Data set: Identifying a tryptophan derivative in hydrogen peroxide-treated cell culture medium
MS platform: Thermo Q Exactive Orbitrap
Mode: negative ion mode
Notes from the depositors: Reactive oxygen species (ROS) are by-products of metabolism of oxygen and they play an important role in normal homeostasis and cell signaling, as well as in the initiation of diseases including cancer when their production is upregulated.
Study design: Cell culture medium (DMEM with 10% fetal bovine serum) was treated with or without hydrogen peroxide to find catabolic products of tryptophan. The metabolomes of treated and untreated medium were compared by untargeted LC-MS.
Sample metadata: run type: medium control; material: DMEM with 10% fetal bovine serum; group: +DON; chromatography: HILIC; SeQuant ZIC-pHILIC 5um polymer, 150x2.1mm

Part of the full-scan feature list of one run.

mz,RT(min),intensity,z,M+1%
286.047,2.63,4.9e4,-,-
108.790,2.63,4.8e4,-,-
883.537,2.63,4.3e4,-,-
309.175,2.66,1.7e5,-,-
311.295,2.66,1.5e5,-,-
309.280,2.66,1.5e5,-,-
297.060,2.66,1.3e5,-,-
197.083,2.66,1.1e5,-,-
83.021,2.66,1.1e5,-,-
283.178,2.66,1.0e5,-,-
395.296,2.66,9.6e4,-,-
70.282,2.66,8.6e4,-,-
489.255,2.66,8.4e4,-,-
364.359,2.66,7.5e4,-,-
306.252,2.66,7.5e4,-,-
905.082,2.66,7.0e4,-,-
323.190,2.66,7.0e4,-,-
423.360,2.66,6.3e4,-,-
461.778,2.66,6.2e4,-,-
103.393,2.66,6.1e4,-,-
268.095,2.66,5.7e4,-,-
806.594,2.66,5.5e4,-,-
353.216,2.70,2.1e5,-,-
79.516,2.70,2.0e5,-,-
339.312,2.70,1.5e5,-,-
279.164,2.70,1.2e5,-,-
81.183,2.70,9.4e4,-,-
77.674,2.70,6.8e4,-,-
298.039,2.70,5.6e4,-,-
75.785,2.70,5.4e4,-,-
226.272,2.70,4.9e4,-,-
353.550,2.70,4.4e4,-,-
329.249,2.72,2.3e5,1,23
255.308,2.72,2.3e5,-,-
301.254,2.72,2.1e5,-,-
359.154,2.72,1.9e5,-,-
267.233,2.72,1.7e5,-,-
319.191,2.72,1.3e5,-,-
339.089,2.72,1.3e5,-,-
842.557,2.72,1.1e5,1,46
